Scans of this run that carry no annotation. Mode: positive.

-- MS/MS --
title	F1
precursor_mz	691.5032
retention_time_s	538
> 117.0920	1%
> 184.0726	5%
> 339.2823	1%
> 353.2268	11%
> 354.2336	2%
> 409.2512	6%
> 410.2616	1%
> 447.2882	1%
> 688.4146	1%
> 688.4756	6%
> 688.7829	1%
> 689.1064	1%
> 689.4879	9%
> 691.5052	100%

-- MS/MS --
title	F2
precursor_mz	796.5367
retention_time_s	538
> 86.0964	4%
> 146.9813	7%
> 184.0723	100%
> 185.0756	5%
> 611.4573	10%
> 613.4769	20%
> 614.4799	10%
> 652.5311	4%
> 735.4523	7%
> 737.4652	14%
> 738.4672	8%
> 794.5198	10%
> 795.0343	4%
> 796.5386	22%

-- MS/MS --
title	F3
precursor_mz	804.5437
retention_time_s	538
> 86.0961	4%
> 146.9809	16%
> 184.0725	100%
> 185.0759	5%
> 599.4985	4%
> 600.5015	2%
> 621.4795	20%
> 622.4827	9%
> 623.4892	2%
> 745.4718	15%
> 746.4753	7%
> 747.4761	2%
> 804.5436	23%

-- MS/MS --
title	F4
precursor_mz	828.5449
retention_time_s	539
> 86.0965	10%
> 146.9811	54%
> 184.0724	97%
> 623.4980	16%
> 624.4993	9%
> 645.4800	82%
> 646.4825	41%
> 647.4897	19%
> 648.4969	5%
> 769.4704	73%
> 770.4741	34%
> 771.4825	19%
> 772.4842	5%
> 828.5439	100%

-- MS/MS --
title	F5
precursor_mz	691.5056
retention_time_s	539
> 184.0725	5%
> 339.2868	2%
> 343.1904	1%
> 353.2265	10%
> 354.2310	2%
> 409.2529	9%
> 410.2544	2%
> 478.3261	1%
> 505.3311	1%
> 563.3685	1%
> 621.4249	1%
> 688.4794	5%
> 689.4873	10%
> 691.5045	100%

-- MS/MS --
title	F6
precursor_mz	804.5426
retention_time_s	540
> 86.0959	6%
> 146.9810	30%
> 184.0723	100%
> 185.0755	5%
> 313.2707	4%
> 599.4971	10%
> 600.5015	4%
> 621.4796	45%
> 622.4827	19%
> 623.4863	4%
> 745.4708	37%
> 746.4740	18%
> 747.4763	4%
> 804.5436	55%

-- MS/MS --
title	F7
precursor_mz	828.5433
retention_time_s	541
> 86.0961	13%
> 146.9810	62%
> 184.0724	100%
> 623.4970	19%
> 624.5017	8%
> 645.4794	91%
> 646.4821	40%
> 647.4893	22%
> 769.4701	77%
> 770.4736	36%
> 771.4822	20%
> 772.4863	5%
> 826.5811	5%
> 828.5425	97%

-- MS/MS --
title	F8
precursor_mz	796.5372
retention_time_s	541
> 146.9811	19%
> 184.0721	100%
> 611.4589	15%
> 612.4672	7%
> 613.4744	65%
> 614.4770	31%
> 615.4846	7%
> 652.5300	8%
> 735.4500	10%
> 737.4667	59%
> 738.4678	28%
> 794.5280	29%
> 795.0330	14%
> 796.5392	64%

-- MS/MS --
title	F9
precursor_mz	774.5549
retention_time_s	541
> 146.9797	3%
> 164.0083	2%
> 184.0722	100%
> 185.0759	6%
> 595.4637	2%
> 719.4514	2%
> 729.4785	3%
> 756.5478	11%
> 757.5524	5%
> 771.4783	2%
> 772.5175	10%
> 773.0181	4%

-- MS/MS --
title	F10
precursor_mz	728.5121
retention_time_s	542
> 146.9809	100%
> 184.0725	43%
> 523.4667	37%
> 524.4664	12%
> 542.4828	13%
> 544.4985	13%
> 545.4490	37%
> 546.4501	14%
> 666.4756	13%
> 668.4899	19%
> 669.4390	51%
> 670.4413	18%
> 725.5474	11%
> 728.5112	69%

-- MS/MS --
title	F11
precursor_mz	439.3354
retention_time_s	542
> 184.0739	4%
> 339.3239	16%
> 340.3254	7%
> 439.3338	100%

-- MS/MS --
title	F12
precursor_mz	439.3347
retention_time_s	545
> 339.3227	27%
> 340.3242	13%
> 439.3356	100%

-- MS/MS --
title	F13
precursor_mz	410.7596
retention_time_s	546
> 86.0887	6%
> 124.9999	6%
> 163.0130	25%
> 181.0230	6%
> 184.0710	9%
> 258.0363	6%
> 311.2917	16%
> 331.2157	7%
> 343.1915	100%
> 344.1964	30%
> 345.2018	6%
> 361.1676	7%
> 361.2043	30%
> 362.2050	15%

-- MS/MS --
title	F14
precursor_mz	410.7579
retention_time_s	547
> 86.0950	5%
> 124.9985	8%
> 163.0141	9%
> 184.0708	13%
> 311.2928	20%
> 331.2145	7%
> 343.1910	100%
> 344.1925	16%
> 361.1995	45%
> 362.2056	8%
> 363.2109	5%

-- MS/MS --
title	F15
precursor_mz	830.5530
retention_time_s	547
> 86.0960	9%
> 146.9808	30%
> 184.0720	100%
> 185.0747	5%
> 645.4764	19%
> 646.4798	9%
> 647.4915	21%
> 648.4966	11%
> 769.4675	17%
> 770.4749	8%
> 771.4838	24%
> 772.4860	9%
> 828.5405	23%
> 830.5552	35%

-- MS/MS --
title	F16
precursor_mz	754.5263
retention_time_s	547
> 86.0962	8%
> 146.9810	63%
> 184.0717	100%
> 549.4828	20%
> 550.4814	9%
> 571.4622	34%
> 572.4647	15%
> 611.5351	8%
> 695.4556	37%
> 696.4592	17%
> 751.0057	23%
> 751.5017	16%
> 752.0074	9%
> 754.5291	62%

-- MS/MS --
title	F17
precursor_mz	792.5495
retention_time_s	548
> 86.0965	3%
> 146.9803	7%
> 184.0722	100%
> 185.0753	5%
> 611.4570	22%
> 612.4607	9%
> 613.4717	8%
> 614.4819	3%
> 651.5278	33%
> 652.5308	13%
> 735.4477	18%
> 736.4503	8%
> 737.4623	9%
> 790.5507	3%

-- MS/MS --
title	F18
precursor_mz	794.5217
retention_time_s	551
> 146.9807	7%
> 184.0720	100%
> 185.0751	5%
> 611.4579	26%
> 612.4597	10%
> 613.4698	9%
> 651.5275	28%
> 652.5308	12%
> 728.5099	3%
> 735.4497	20%
> 736.4510	7%
> 737.4587	9%
> 745.4689	3%
> 794.5203	15%

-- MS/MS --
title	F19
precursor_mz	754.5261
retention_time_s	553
> 86.0957	10%
> 146.9805	100%
> 164.9903	7%
> 184.0714	66%
> 185.0751	4%
> 549.4817	40%
> 550.4835	13%
> 571.4625	57%
> 572.4674	24%
> 611.5301	5%
> 695.4540	68%
> 696.4567	27%
> 697.4585	6%
> 754.5257	100%

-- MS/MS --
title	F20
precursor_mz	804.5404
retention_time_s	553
> 86.0960	11%
> 146.9804	63%
> 184.0715	85%
> 313.2709	8%
> 489.2318	4%
> 599.4947	17%
> 600.4999	8%
> 621.4769	85%
> 622.4804	37%
> 623.4836	8%
> 745.4680	66%
> 746.4709	29%
> 747.4745	8%
> 804.5403	100%

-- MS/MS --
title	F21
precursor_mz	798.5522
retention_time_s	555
> 146.9804	16%
> 184.0716	100%
> 185.0742	5%
> 599.4957	5%
> 611.4552	6%
> 612.4603	7%
> 613.4705	6%
> 621.4755	21%
> 736.4518	6%
> 737.4586	4%
> 745.4676	14%
> 795.5270	5%
> 796.5290	5%
> 798.5502	9%

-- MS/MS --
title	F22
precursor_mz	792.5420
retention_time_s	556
> 86.0967	5%
> 146.9805	10%
> 184.0716	100%
> 185.0749	5%
> 611.4547	31%
> 612.4607	10%
> 651.5266	43%
> 652.5291	27%
> 653.5364	7%
> 735.4461	23%
> 736.4530	11%
> 737.4623	4%
> 745.4631	4%
> 790.5302	5%

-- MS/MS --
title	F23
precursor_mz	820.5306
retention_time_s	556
> 146.9803	14%
> 184.0715	100%
> 185.0746	6%
> 621.4750	7%
> 637.4694	20%
> 638.4757	9%
> 639.4857	6%
> 761.4602	17%
> 762.4647	9%
> 763.4752	9%
> 804.5381	13%
> 805.5392	6%
> 818.5762	9%
> 820.5339	16%

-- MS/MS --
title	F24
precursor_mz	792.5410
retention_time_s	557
> 86.0956	6%
> 146.9802	10%
> 164.0066	4%
> 184.0713	100%
> 185.0739	6%
> 611.4552	31%
> 612.4592	11%
> 651.5256	48%
> 652.5278	23%
> 653.5375	9%
> 735.4447	29%
> 736.4479	11%
> 737.4575	5%
> 790.5402	6%

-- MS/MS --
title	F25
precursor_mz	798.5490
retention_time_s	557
> 86.0954	5%
> 146.9797	16%
> 184.0715	100%
> 185.0737	5%
> 599.4898	5%
> 611.4559	7%
> 612.4602	8%
> 613.4704	6%
> 621.4767	19%
> 736.4529	7%
> 745.4659	13%
> 780.5432	5%
> 796.5292	5%
> 798.5521	10%

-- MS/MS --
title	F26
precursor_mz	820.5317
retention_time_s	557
> 146.9799	13%
> 184.0714	100%
> 185.0748	7%
> 621.4767	8%
> 637.4712	22%
> 638.4735	10%
> 639.4859	7%
> 754.5244	9%
> 761.4609	19%
> 762.4623	9%
> 804.5408	12%
> 805.5416	7%
> 818.5734	7%
> 820.5315	17%

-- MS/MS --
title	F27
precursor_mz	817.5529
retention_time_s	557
> 146.9807	7%
> 184.0712	100%
> 185.0747	4%
> 621.4764	4%
> 637.4694	13%
> 638.4738	4%
> 647.4872	4%
> 745.4689	5%
> 761.4587	12%
> 762.4636	5%
> 771.4803	5%
> 804.5364	8%
> 814.5328	6%
> 815.5329	5%

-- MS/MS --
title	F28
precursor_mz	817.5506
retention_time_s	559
> 146.9802	11%
> 184.0714	100%
> 185.0743	6%
> 621.4757	6%
> 637.4691	16%
> 638.4755	6%
> 647.4930	5%
> 745.4670	6%
> 761.4570	15%
> 771.4795	6%
> 804.5372	8%
> 805.5443	5%
> 814.5312	5%
> 815.5342	5%

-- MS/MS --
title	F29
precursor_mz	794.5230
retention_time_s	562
> 146.9791	14%
> 184.0712	100%
> 185.0736	5%
> 611.4531	33%
> 612.4583	15%
> 651.5230	43%
> 652.5257	18%
> 653.5346	12%
> 728.5090	6%
> 735.4454	34%
> 736.4481	15%
> 754.5232	6%
> 780.5372	7%
> 794.5183	19%

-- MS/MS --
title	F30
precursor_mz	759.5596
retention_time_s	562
> 146.9798	4%
> 184.0710	100%
> 185.0745	5%
> 697.4567	2%
> 756.5281	4%
> 757.5087	17%
> 758.0097	15%
> 759.5585	4%

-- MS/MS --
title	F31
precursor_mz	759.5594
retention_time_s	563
> 146.9803	2%
> 184.0712	100%
> 185.0738	6%
> 756.5278	3%
> 757.5063	15%
> 758.0085	15%
> 759.5579	4%

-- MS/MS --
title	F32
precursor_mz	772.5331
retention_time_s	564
> 86.0955	2%
> 146.9803	3%
> 184.0709	100%
> 185.0748	5%
> 587.4559	2%
> 627.5206	4%
> 628.5256	8%
> 629.5303	3%
> 769.4592	3%
> 770.4680	2%
> 770.5082	2%
> 772.5356	13%

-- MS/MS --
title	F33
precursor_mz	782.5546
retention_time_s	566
> 86.0954	3%
> 146.9798	16%
> 184.0708	100%
> 185.0739	6%
> 575.4931	6%
> 576.4963	2%
> 597.4741	11%
> 598.4771	4%
> 721.4647	11%
> 722.4669	5%
> 780.5366	17%
> 782.5523	10%

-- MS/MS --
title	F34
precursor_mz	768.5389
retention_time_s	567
> 86.0960	5%
> 146.9787	26%
> 184.0703	100%
> 185.0739	5%
> 571.4597	7%
> 587.4484	4%
> 627.5225	53%
> 628.5272	20%
> 629.5311	4%
> 695.4531	7%
> 721.4619	7%
> 754.5241	11%
> 755.5327	4%
> 765.5021	4%

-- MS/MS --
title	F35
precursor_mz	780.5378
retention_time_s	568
> 86.0954	4%
> 146.9798	28%
> 184.0708	100%
> 185.0735	5%
> 575.4928	9%
> 576.4974	3%
> 597.4741	18%
> 598.4784	8%
> 721.4647	20%
> 722.4673	9%
> 780.5370	33%

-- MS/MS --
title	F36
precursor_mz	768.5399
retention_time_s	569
> 86.0958	6%
> 146.9800	36%
> 184.0707	100%
> 185.0748	8%
> 341.2971	9%
> 571.4584	9%
> 587.4531	6%
> 597.4742	11%
> 627.5225	76%
> 628.5268	44%
> 629.5302	10%
> 695.4458	10%
> 721.4664	11%
> 754.5206	17%

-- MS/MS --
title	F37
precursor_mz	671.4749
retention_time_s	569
> 156.1350	3%
> 184.0721	3%
> 283.2596	2%
> 317.2032	2%
> 335.2158	9%
> 336.2196	2%
> 391.2421	2%
> 668.4442	2%
> 668.7654	17%
> 668.9896	2%
> 669.0955	18%
> 669.4446	19%
> 669.7713	6%
> 671.4729	100%

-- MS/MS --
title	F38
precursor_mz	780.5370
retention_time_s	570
> 86.0952	5%
> 146.9796	40%
> 164.9895	3%
> 184.0707	100%
> 185.0739	5%
> 575.4927	13%
> 576.4961	6%
> 597.4741	24%
> 598.4774	10%
> 599.4809	3%
> 721.4639	24%
> 722.4671	11%
> 723.4699	3%
> 780.5366	39%

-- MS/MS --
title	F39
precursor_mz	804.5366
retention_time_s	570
> 86.0953	6%
> 146.9796	32%
> 184.0708	100%
> 185.0740	5%
> 313.2682	4%
> 599.4933	8%
> 600.4951	4%
> 621.4740	42%
> 622.4769	18%
> 623.4808	6%
> 745.4627	35%
> 746.4668	14%
> 747.4697	6%
> 804.5358	45%

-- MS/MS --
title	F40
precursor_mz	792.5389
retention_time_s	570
> 146.9798	47%
> 164.0058	24%
> 184.0707	100%
> 597.4700	16%
> 611.4533	19%
> 649.5029	27%
> 651.5205	37%
> 652.5281	21%
> 653.5399	26%
> 721.4609	15%
> 735.4374	20%
> 780.5359	28%
> 781.5390	20%
> 790.5194	23%

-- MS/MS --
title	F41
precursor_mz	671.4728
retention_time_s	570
> 156.1384	2%
> 184.0717	4%
> 335.2120	11%
> 336.2193	1%
> 337.2645	2%
> 391.2369	7%
> 531.3563	1%
> 668.7642	10%
> 669.1004	10%
> 669.3114	2%
> 669.3706	3%
> 669.4430	13%
> 669.7638	4%
> 671.4719	100%

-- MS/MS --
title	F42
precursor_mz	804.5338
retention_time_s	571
> 86.0952	8%
> 146.9795	38%
> 184.0705	100%
> 185.0736	3%
> 599.4935	9%
> 600.4934	4%
> 621.4727	42%
> 622.4757	21%
> 623.4807	6%
> 745.4626	32%
> 746.4656	16%
> 747.4741	6%
> 780.5375	5%
> 804.5348	48%

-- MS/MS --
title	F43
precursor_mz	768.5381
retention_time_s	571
> 146.9798	20%
> 184.0702	51%
> 203.1774	8%
> 330.2733	6%
> 341.2983	25%
> 342.3041	7%
> 571.4552	5%
> 597.4777	6%
> 627.5230	100%
> 628.5273	46%
> 629.5273	11%
> 721.4653	8%
> 754.5238	10%
> 755.5217	5%

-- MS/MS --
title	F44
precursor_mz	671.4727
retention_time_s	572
> 184.0694	3%
> 335.2134	13%
> 336.2204	3%
> 337.2690	3%
> 391.2390	7%
> 392.2438	2%
> 571.3846	1%
> 668.0785	1%
> 668.7601	4%
> 669.0974	6%
> 669.3560	1%
> 669.4435	7%
> 669.7653	1%
> 671.4727	100%

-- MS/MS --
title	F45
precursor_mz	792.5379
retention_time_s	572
> 146.9792	28%
> 164.0054	37%
> 184.0707	100%
> 613.4662	15%
> 627.5187	15%
> 649.5041	47%
> 650.5070	21%
> 651.5180	24%
> 653.5367	16%
> 735.4474	17%
> 747.4798	29%
> 780.5339	27%
> 781.5392	15%
> 790.5237	38%

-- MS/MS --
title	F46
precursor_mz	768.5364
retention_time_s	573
> 146.9800	14%
> 184.0701	37%
> 203.1775	7%
> 330.2733	6%
> 341.2984	35%
> 342.3026	10%
> 597.4733	6%
> 627.5220	100%
> 628.5260	51%
> 629.5263	10%
> 695.4488	3%
> 721.4646	7%
> 722.4695	4%
> 754.5167	9%

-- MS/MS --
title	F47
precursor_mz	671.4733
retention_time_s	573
> 184.0713	2%
> 333.1934	1%
> 335.2125	10%
> 336.2133	2%
> 337.2680	2%
> 338.2700	1%
> 391.2372	6%
> 392.2507	1%
> 668.4492	1%
> 668.5683	1%
> 668.7483	1%
> 669.0941	3%
> 669.4583	6%
> 671.4719	100%

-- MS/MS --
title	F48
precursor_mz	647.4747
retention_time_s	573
> 333.1949	2%
> 335.2130	10%
> 391.2364	8%
> 392.2405	3%
> 625.0645	3%
> 644.4434	15%
> 645.3745	2%
> 645.4513	15%
> 645.5510	2%
> 647.4733	100%

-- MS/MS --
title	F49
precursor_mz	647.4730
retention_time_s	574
> 184.0706	2%
> 330.8800	2%
> 333.1944	4%
> 335.2110	13%
> 336.2164	3%
> 391.2376	7%
> 392.2453	2%
> 625.0610	2%
> 625.7455	2%
> 644.4473	17%
> 645.3708	4%
> 645.4504	18%
> 647.4719	100%

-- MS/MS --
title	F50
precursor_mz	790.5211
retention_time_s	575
> 146.9798	37%
> 164.0060	58%
> 184.0701	74%
> 627.5226	18%
> 649.5043	63%
> 650.5058	29%
> 651.5200	21%
> 747.4799	33%
> 780.5342	26%
> 786.5250	30%
> 787.0266	100%
> 787.5311	51%
> 788.0337	29%
> 790.5189	60%

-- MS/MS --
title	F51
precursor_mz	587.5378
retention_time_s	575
> 250.1737	1%
> 312.2989	2%
> 558.0106	2%
> 585.3707	3%
> 585.7028	2%
> 587.5381	100%

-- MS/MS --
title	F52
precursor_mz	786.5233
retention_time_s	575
> 120.9644	3%
> 146.9792	4%
> 164.0066	4%
> 184.0704	100%
> 185.0734	9%
> 649.4999	5%
> 747.4795	3%
> 783.5534	5%
> 784.5666	7%
> 786.5251	24%

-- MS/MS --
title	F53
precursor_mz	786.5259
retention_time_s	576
> 146.9795	4%
> 164.0052	4%
> 184.0704	100%
> 185.0731	7%
> 649.5044	4%
> 747.4798	3%
> 783.5513	5%
> 784.5654	5%
> 786.5242	25%

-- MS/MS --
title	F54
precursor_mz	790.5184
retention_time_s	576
> 146.9798	31%
> 164.0055	35%
> 184.0706	68%
> 649.5039	48%
> 650.5058	18%
> 747.4769	30%
> 748.4795	13%
> 780.5357	19%
> 786.5241	34%
> 787.0267	100%
> 787.5261	65%
> 788.0294	28%
> 788.5375	15%
> 790.5192	47%

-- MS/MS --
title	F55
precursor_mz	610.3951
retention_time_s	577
> 184.0713	15%
> 607.4508	5%
> 608.4519	7%
> 610.3954	100%

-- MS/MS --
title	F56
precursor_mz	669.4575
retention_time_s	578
> 333.1981	15%
> 334.2021	2%
> 335.2111	7%
> 337.2655	3%
> 338.2696	1%
> 339.2798	2%
> 389.2245	4%
> 391.2414	3%
> 667.4421	1%
> 669.4554	100%

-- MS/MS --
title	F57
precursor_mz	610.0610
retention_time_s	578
> 104.1032	5%
> 184.0698	18%
> 608.4344	5%
> 610.0607	100%

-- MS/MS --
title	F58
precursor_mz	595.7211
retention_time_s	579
> 142.9366	6%
> 255.2262	14%
> 269.2448	10%
> 552.3528	6%
> 595.7190	100%

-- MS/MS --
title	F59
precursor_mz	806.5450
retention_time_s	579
> 86.0954	8%
> 146.9791	64%
> 184.0697	100%
> 601.5027	9%
> 621.4697	33%
> 622.4695	13%
> 623.4862	25%
> 624.4890	12%
> 745.4599	20%
> 746.4636	10%
> 747.4760	26%
> 748.4788	11%
> 804.5322	30%
> 806.5473	44%

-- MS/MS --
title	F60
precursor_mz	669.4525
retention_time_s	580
> 227.1215	2%
> 283.2577	2%
> 311.2922	1%
> 333.1960	10%
> 334.2035	2%
> 335.2158	2%
> 338.2722	1%
> 389.2211	6%
> 391.2416	1%
> 592.4827	1%
> 629.3552	3%
> 667.4005	2%
> 669.4549	100%

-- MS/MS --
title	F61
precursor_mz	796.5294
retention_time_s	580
> 146.9783	41%
> 184.0702	100%
> 613.4655	37%
> 614.4725	14%
> 615.4784	14%
> 623.4861	13%
> 653.5338	21%
> 721.4614	14%
> 737.4589	32%
> 780.5336	25%
> 781.5381	15%
> 793.4980	20%
> 794.4935	18%
> 796.5245	23%

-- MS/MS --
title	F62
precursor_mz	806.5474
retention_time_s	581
> 86.0943	7%
> 146.9790	65%
> 184.0697	100%
> 601.5049	14%
> 621.4711	28%
> 622.4740	14%
> 623.4860	30%
> 624.4889	12%
> 745.4584	20%
> 746.4639	11%
> 747.4744	30%
> 748.4741	12%
> 804.5299	31%
> 806.5465	48%

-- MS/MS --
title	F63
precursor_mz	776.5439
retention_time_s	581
> 86.0951	11%
> 146.9791	100%
> 164.9892	8%
> 184.0696	41%
> 239.2305	3%
> 385.2634	9%
> 465.2272	5%
> 575.4887	34%
> 576.4935	9%
> 597.4703	75%
> 598.4752	19%
> 721.4598	79%
> 722.4619	20%
> 774.5381	4%

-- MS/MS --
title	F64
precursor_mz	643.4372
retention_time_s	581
> 333.1970	16%
> 335.2108	8%
> 389.2193	13%
> 390.2239	5%
> 640.3985	4%
> 643.4391	100%

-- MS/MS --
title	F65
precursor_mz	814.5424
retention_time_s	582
> 86.0959	8%
> 146.9785	23%
> 164.0059	8%
> 184.0696	100%
> 185.0733	8%
> 528.2319	6%
> 721.4652	7%
> 755.4812	21%
> 756.4803	9%
> 780.5324	16%
> 781.5399	8%
> 811.4908	8%
> 812.4973	64%
> 814.5424	20%

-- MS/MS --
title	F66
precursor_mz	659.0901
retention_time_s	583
> 591.4805	6%
> 656.3620	5%
> 657.3668	4%
> 657.4519	7%
> 659.0898	100%

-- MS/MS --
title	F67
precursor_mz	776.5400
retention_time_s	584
> 86.0951	14%
> 146.9790	100%
> 164.9890	10%
> 184.0704	41%
> 239.2323	3%
> 385.2654	11%
> 465.2263	5%
> 575.4893	45%
> 576.4932	13%
> 597.4711	86%
> 598.4735	22%
> 721.4620	87%
> 722.4637	22%
> 774.5409	5%

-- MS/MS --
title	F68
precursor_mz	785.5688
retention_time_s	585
> 86.0953	2%
> 146.9793	10%
> 184.0701	100%
> 185.0733	7%
> 598.4753	4%
> 599.4811	5%
> 649.5005	3%
> 722.4633	2%
> 723.4684	5%
> 781.5383	3%
> 782.5421	11%
> 783.5441	3%
> 785.5721	4%

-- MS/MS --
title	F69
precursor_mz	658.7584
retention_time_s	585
> 591.4849	6%
> 655.3759	6%
> 656.3632	7%
> 658.7577	100%

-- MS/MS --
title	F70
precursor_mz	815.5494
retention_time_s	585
> 146.9792	20%
> 184.0704	89%
> 597.4703	8%
> 631.4890	9%
> 637.4630	9%
> 722.4559	8%
> 755.4777	25%
> 756.4869	14%
> 761.4612	7%
> 780.5307	16%
> 781.5366	10%
> 812.4973	57%
> 813.5036	33%
> 815.5418	100%

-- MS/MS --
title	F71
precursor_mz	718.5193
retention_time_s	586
> 184.0713	25%
> 239.2303	6%
> 252.2704	5%
> 264.2667	6%
> 265.2508	12%
> 282.2690	4%
> 308.2910	5%
> 339.2871	4%
> 577.5076	100%
> 578.5104	37%
> 579.5120	5%
> 715.4952	29%
> 716.5033	17%
> 716.7946	8%

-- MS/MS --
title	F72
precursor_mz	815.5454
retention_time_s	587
> 146.9788	13%
> 164.0046	5%
> 184.0700	47%
> 185.0737	3%
> 631.5008	3%
> 721.4463	3%
> 755.4824	13%
> 756.4854	3%
> 761.4579	4%
> 780.5288	7%
> 781.5327	6%
> 812.5002	28%
> 813.5038	17%
> 815.5445	100%

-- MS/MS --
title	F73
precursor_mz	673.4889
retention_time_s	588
> 184.0726	5%
> 265.9593	3%
> 333.1933	2%
> 334.2011	3%
> 335.2126	10%
> 336.2132	3%
> 339.2825	3%
> 391.2395	7%
> 545.3691	3%
> 563.3825	2%
> 670.3998	6%
> 670.4612	38%
> 671.4730	34%
> 673.4860	100%

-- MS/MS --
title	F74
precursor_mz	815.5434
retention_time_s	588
> 86.0956	3%
> 146.9813	9%
> 164.0079	3%
> 184.0703	23%
> 631.4905	5%
> 637.4694	3%
> 755.4848	12%
> 756.4880	5%
> 759.4465	2%
> 780.5317	5%
> 781.5398	3%
> 812.5021	16%
> 813.5077	11%
> 815.5444	100%

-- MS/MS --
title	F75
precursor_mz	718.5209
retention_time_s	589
> 184.0709	15%
> 264.2640	10%
> 265.2537	6%
> 282.2737	8%
> 308.2869	6%
> 518.4846	6%
> 577.5058	100%
> 578.5095	48%
> 579.5132	10%
> 692.7919	6%
> 693.1181	7%
> 715.4971	17%
> 716.4979	10%
> 716.7875	29%

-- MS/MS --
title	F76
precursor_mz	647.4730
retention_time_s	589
> 313.2699	2%
> 314.2798	1%
> 335.2128	14%
> 336.2173	2%
> 391.2403	6%
> 392.2411	2%
> 547.3838	1%
> 644.0838	4%
> 644.4220	7%
> 644.5131	1%
> 644.7516	3%
> 645.0883	2%
> 645.4420	2%
> 647.4739	100%

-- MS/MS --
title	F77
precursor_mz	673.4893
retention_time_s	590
> 184.0679	3%
> 335.2149	10%
> 336.2138	2%
> 339.2860	3%
> 391.2398	4%
> 392.2395	3%
> 670.4579	7%
> 671.4730	11%
> 671.5435	2%
> 673.4874	100%

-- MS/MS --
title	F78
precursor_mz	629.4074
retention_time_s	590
> 226.9491	4%
> 375.2436	4%
> 627.4486	13%
> 629.4087	100%

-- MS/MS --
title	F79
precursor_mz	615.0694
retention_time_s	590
> 613.4323	25%
> 615.0673	100%

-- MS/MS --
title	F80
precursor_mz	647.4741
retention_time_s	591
> 313.2678	2%
> 335.2143	13%
> 336.2186	1%
> 391.2385	6%
> 392.2383	1%
> 507.3523	1%
> 533.3734	1%
> 547.3840	1%
> 644.0812	2%
> 644.4184	3%
> 644.7549	2%
> 645.0956	1%
> 645.4520	4%
> 647.4733	100%

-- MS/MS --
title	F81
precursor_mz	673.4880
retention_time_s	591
> 184.0716	1%
> 335.2141	11%
> 336.2192	2%
> 339.2787	1%
> 391.2397	3%
> 392.2478	1%
> 533.3663	1%
> 670.4576	2%
> 671.4694	7%
> 673.4874	100%

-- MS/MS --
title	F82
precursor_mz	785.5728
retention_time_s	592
> 146.9796	9%
> 184.0708	100%
> 185.0733	6%
> 577.4960	2%
> 598.4808	3%
> 599.4795	4%
> 649.5042	3%
> 722.4697	3%
> 723.4683	4%
> 781.5345	3%
> 782.5468	11%
> 783.5457	3%
> 785.5748	4%

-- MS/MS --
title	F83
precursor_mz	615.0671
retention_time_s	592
> 612.8733	4%
> 613.3347	5%
> 613.4268	15%
> 615.0700	100%

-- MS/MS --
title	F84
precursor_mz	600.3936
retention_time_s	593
> 255.2299	24%
> 256.2328	4%
> 269.2462	6%
> 283.2617	5%
> 317.2033	7%
> 318.2047	9%
> 597.4211	5%
> 598.5225	4%
> 600.3914	100%

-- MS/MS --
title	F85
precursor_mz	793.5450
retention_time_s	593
> 146.9797	51%
> 164.0065	36%
> 184.0704	100%
> 597.4694	17%
> 613.4688	22%
> 649.5046	32%
> 650.5081	18%
> 653.5366	17%
> 721.4644	15%
> 737.4591	21%
> 747.4799	27%
> 748.4844	24%
> 780.5344	35%
> 790.5208	26%

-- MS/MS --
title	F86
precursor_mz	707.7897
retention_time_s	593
> 184.0706	100%
> 185.0754	6%
> 528.4637	4%
> 652.4542	4%
> 705.4948	10%
> 707.7971	52%

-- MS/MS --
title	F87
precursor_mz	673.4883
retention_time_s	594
> 333.2003	1%
> 335.2127	10%
> 336.2173	2%
> 339.2834	1%
> 340.2882	1%
> 359.2129	1%
> 391.2384	7%
> 392.2434	1%
> 559.3885	1%
> 560.3890	1%
> 670.4034	1%
> 670.4582	2%
> 671.4720	7%
> 673.4890	100%

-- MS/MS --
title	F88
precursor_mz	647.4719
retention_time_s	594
> 313.2693	4%
> 333.1974	10%
> 335.2130	10%
> 389.2242	6%
> 391.2389	7%
> 644.4273	2%
> 645.4575	100%
> 647.4725	84%

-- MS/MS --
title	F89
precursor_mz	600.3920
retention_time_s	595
> 226.9504	6%
> 255.2244	18%
> 256.2354	6%
> 269.2451	9%
> 283.2567	8%
> 311.2895	5%
> 317.2047	9%
> 598.5311	6%
> 600.3912	100%

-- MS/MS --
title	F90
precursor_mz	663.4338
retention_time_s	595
> 405.2173	5%
> 660.4070	18%
> 660.4835	6%
> 661.4451	39%
> 663.4313	100%

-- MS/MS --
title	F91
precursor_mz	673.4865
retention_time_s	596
> 184.0697	1%
> 313.2707	1%
> 333.1983	3%
> 334.1998	1%
> 335.2138	13%
> 336.2154	2%
> 339.2840	2%
> 389.2279	1%
> 391.2380	6%
> 392.2411	2%
> 573.4009	1%
> 670.4619	3%
> 671.4723	34%
> 673.4884	100%

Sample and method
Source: Mus musculus
Acquired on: impact
Preparation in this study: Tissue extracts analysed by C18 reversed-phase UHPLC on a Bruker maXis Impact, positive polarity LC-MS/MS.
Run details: treatment: Trichomonas colonization; material: vagina; method: C18 RP-UHPLC positive maXis Impact
